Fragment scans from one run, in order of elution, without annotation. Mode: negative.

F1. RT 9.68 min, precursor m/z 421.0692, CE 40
{(253.217, 999) | (152.995, 315) | (78.958, 215) | (167.010, 67) | (110.984, 56) | (217.888, 34) | (185.021, 28) | (254.221, 19) | (253.154, 13) | (96.968, 13)}

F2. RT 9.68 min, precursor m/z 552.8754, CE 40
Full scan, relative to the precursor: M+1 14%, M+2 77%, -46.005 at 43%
{(256.236, 999) | (484.277, 832) | (152.994, 708) | (255.233, 531) | (78.958, 498) | (217.861, 406) | (267.233, 395) | (217.902, 366) | (224.789, 181) | (495.268, 136) | (217.787, 135) | (153.999, 129) | (182.855, 108)}

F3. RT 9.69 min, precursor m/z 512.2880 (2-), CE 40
{(267.233, 999) | (152.995, 373) | (512.286, 223) | (757.342, 143) | (78.958, 139) | (218.770, 79) | (253.217, 77) | (268.236, 75) | (218.075, 67) | (603.344, 63) | (218.115, 63) | (218.792, 51) | (218.748, 30) | (758.358, 25) | (387.174, 25) | (303.451, 23) | (718.083, 20) | (845.830, 19) | (104.953, 18) | (641.840, 18) | (620.830, 18)}

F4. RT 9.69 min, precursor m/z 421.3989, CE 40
{(253.217, 999) | (152.995, 382) | (78.958, 249) | (167.011, 68) | (254.220, 58) | (110.984, 57) | (185.021, 21) | (253.240, 18) | (96.968, 17) | (218.212, 14)}

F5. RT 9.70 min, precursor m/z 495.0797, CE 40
{(267.233, 999) | (152.995, 260) | (78.958, 131) | (227.032, 37) | (55.030, 30) | (171.006, 16) | (219.249, 15) | (267.163, 13) | (268.236, 11) | (96.969, 11)}

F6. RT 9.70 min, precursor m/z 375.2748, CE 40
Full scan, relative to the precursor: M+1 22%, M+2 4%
{(102.955, 999) | (112.984, 227) | (314.984, 185) | (303.153, 177) | (120.914, 140)}

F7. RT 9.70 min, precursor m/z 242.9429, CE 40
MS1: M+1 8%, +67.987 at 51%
{(174.955, 999) | (146.960, 761) | (118.965, 159) | (218.221, 61) | (218.199, 59) | (160.976, 31) | (102.970, 27) | (218.179, 24) | (223.000, 23) | (202.992, 18) | (174.909, 16) | (166.013, 14) | (218.246, 14)}

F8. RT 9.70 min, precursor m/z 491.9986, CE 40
{(267.233, 999) | (152.995, 122) | (295.264, 94) | (78.958, 74) | (281.248, 49) | (227.201, 34) | (224.032, 25) | (218.175, 24) | (242.043, 19) | (218.202, 15) | (424.248, 15) | (253.217, 12) | (267.164, 12) | (268.237, 11)}

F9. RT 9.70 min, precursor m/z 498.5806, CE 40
{(268.236, 999) | (270.242, 502) | (269.239, 494) | (152.995, 382) | (267.233, 376) | (78.958, 291) | (253.217, 258) | (218.744, 191) | (154.999, 166) | (153.997, 120) | (229.035, 52) | (268.203, 50) | (80.962, 49) | (156.002, 33) | (227.200, 33) | (368.867, 31) | (228.036, 28) | (253.830, 25) | (76.876, 24) | (54.925, 24)}

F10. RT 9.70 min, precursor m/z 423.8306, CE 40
{(227.201, 999) | (255.223, 623) | (78.958, 445) | (152.995, 333) | (253.217, 322) | (254.220, 280) | (154.999, 168) | (153.998, 113) | (80.962, 75) | (218.793, 72) | (196.037, 57) | (110.984, 54) | (167.011, 46) | (256.226, 32) | (140.010, 32) | (267.232, 30) | (169.014, 22) | (168.014, 20) | (96.968, 20) | (214.048, 16) | (112.988, 15) | (185.020, 14) | (227.223, 13) | (187.025, 11) | (227.148, 10)}

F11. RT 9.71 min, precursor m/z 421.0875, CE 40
{(253.217, 999) | (152.995, 506) | (78.958, 326) | (167.010, 68) | (110.984, 55) | (218.773, 27) | (185.021, 26) | (254.221, 23) | (96.968, 21) | (253.239, 20) | (267.232, 13) | (253.282, 11)}

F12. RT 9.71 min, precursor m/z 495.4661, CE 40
{(267.233, 999) | (152.995, 293) | (78.958, 162) | (227.032, 38) | (268.236, 34) | (55.030, 26) | (171.005, 15) | (96.968, 15) | (267.303, 13)}

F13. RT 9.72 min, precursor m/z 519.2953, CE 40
{(267.233, 999) | (218.047, 479) | (78.958, 469) | (152.995, 380) | (218.081, 146) | (254.219, 119) | (167.010, 88) | (165.151, 86) | (218.012, 84) | (386.454, 82) | (195.016, 78) | (122.834, 75)}

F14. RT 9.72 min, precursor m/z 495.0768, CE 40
{(267.233, 999) | (152.995, 303) | (78.958, 144) | (227.032, 32) | (217.913, 31) | (96.969, 14) | (55.030, 13) | (171.006, 11) | (267.164, 10)}

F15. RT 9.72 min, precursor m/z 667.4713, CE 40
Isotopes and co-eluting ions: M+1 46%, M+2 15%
{(115.919, 999) | (130.943, 513) | (100.932, 298) | (267.234, 34) | (116.927, 30) | (116.919, 29) | (99.925, 28) | (203.182, 20) | (66.988, 18)}

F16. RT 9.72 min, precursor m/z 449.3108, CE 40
{(253.217, 999) | (281.240, 491) | (279.231, 251) | (78.958, 248) | (110.984, 195) | (280.235, 175) | (167.011, 90) | (152.994, 70) | (421.240, 36) | (126.148, 36)}

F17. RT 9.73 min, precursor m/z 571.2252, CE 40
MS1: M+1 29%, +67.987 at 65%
{(267.233, 999) | (435.251, 370) | (503.238, 205) | (78.958, 92) | (217.810, 60) | (152.995, 56) | (268.237, 42) | (217.773, 37) | (167.011, 34) | (110.984, 31) | (112.985, 29) | (185.021, 27) | (255.233, 25) | (436.254, 21) | (96.968, 12) | (268.849, 11) | (217.840, 11) | (441.406, 10)}

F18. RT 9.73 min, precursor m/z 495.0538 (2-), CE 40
{(267.233, 999) | (152.995, 235) | (78.958, 71) | (227.032, 38) | (218.196, 19) | (268.236, 16) | (267.301, 11) | (171.006, 10)}

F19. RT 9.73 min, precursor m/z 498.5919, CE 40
{(268.236, 999) | (270.242, 549) | (269.239, 485) | (267.233, 350) | (152.995, 310) | (78.958, 257) | (154.999, 195) | (153.998, 96) | (253.217, 82) | (80.962, 65) | (229.035, 31) | (156.002, 31) | (227.030, 23) | (228.035, 17) | (96.968, 15) | (230.040, 14) | (67.058, 13) | (171.006, 11) | (98.973, 10) | (173.010, 10)}

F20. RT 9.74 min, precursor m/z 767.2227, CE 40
{(267.233, 999) | (495.273, 682) | (152.995, 259) | (310.952, 218) | (112.984, 190) | (563.259, 151) | (78.958, 118) | (378.941, 96) | (227.032, 90) | (587.236, 84) | (188.230, 83) | (88.968, 73) | (139.955, 66)}

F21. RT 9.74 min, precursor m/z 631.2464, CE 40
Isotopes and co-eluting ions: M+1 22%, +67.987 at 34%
{(267.233, 999) | (495.273, 827) | (152.995, 313) | (78.958, 153) | (217.762, 108) | (217.790, 98) | (496.276, 52) | (227.032, 50) | (268.237, 44) | (267.265, 41) | (563.260, 38) | (112.984, 31) | (55.030, 24) | (495.356, 24) | (495.187, 22) | (310.372, 17) | (397.866, 17) | (152.946, 15) | (495.204, 13)}

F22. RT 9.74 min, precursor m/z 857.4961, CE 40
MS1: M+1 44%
{(152.995, 999) | (421.236, 794) | (78.958, 614) | (267.233, 465) | (435.251, 227) | (253.217, 148) | (96.968, 46) | (422.240, 33) | (171.006, 29) | (185.020, 18) | (110.984, 18) | (150.979, 15) | (152.974, 14) | (152.958, 12) | (128.988, 10)}

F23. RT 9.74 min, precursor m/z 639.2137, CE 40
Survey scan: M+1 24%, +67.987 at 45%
{(267.233, 999) | (435.251, 396) | (503.239, 243) | (112.984, 162) | (218.104, 162) | (78.958, 80) | (152.995, 67) | (268.237, 51) | (185.021, 45) | (115.920, 37) | (110.984, 29) | (130.943, 24) | (167.010, 21) | (436.253, 21) | (610.047, 17) | (404.345, 16) | (58.996, 16) | (267.207, 12)}

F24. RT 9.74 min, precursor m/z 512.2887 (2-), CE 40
{(267.233, 999) | (152.995, 354) | (512.287, 233) | (78.958, 138) | (757.343, 132) | (268.235, 113) | (603.343, 56) | (253.216, 56) | (282.251, 34) | (303.458, 33) | (256.236, 31) | (255.232, 23) | (114.786, 20) | (216.948, 19) | (303.423, 19) | (140.656, 18) | (387.173, 18) | (75.660, 18) | (115.920, 18) | (171.711, 17) | (217.300, 17) | (168.663, 16) | (96.968, 16) | (106.333, 16)}

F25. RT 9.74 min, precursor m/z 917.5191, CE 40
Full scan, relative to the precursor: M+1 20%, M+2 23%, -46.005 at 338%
{(495.272, 999) | (267.233, 859) | (152.995, 311) | (78.958, 175) | (496.277, 65) | (268.235, 59) | (267.265, 40) | (227.031, 35) | (495.356, 25) | (224.796, 24) | (224.774, 23) | (253.218, 23) | (626.748, 22) | (203.877, 21)}

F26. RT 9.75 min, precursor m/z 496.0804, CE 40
{(267.233, 999) | (268.236, 526) | (152.995, 342) | (78.958, 132) | (227.032, 39) | (153.998, 25) | (171.005, 17) | (218.190, 16) | (245.041, 13) | (218.216, 13) | (267.165, 11)}

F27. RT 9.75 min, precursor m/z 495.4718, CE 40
{(267.233, 999) | (152.995, 303) | (78.958, 152) | (227.032, 38) | (268.236, 36) | (55.030, 25) | (219.241, 22) | (171.006, 14) | (267.163, 12)}

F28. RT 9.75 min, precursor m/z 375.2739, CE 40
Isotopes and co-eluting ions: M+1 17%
{(217.921, 999) | (102.955, 402) | (112.985, 111) | (314.989, 98) | (246.881, 98) | (75.894, 82) | (83.967, 75)}

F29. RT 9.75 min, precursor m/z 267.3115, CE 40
{(218.948, 999)}

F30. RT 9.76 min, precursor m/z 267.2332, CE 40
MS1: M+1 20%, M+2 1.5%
{(267.233, 999) | (267.162, 13) | (267.286, 7) | (267.327, 6)}

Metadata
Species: Edwardsiella tarda
Instrument: Agilent 6470A
Run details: medium: M9 minimal medium; treatment: control (no arginine); time: 5 h; strain: ATCC 15947; material: Bacterial cells; chromatography: Normal phase; Agilent ZORBAX Eclipse Plus C18 (100 x 2.1 mm, 3.5 µm)
Data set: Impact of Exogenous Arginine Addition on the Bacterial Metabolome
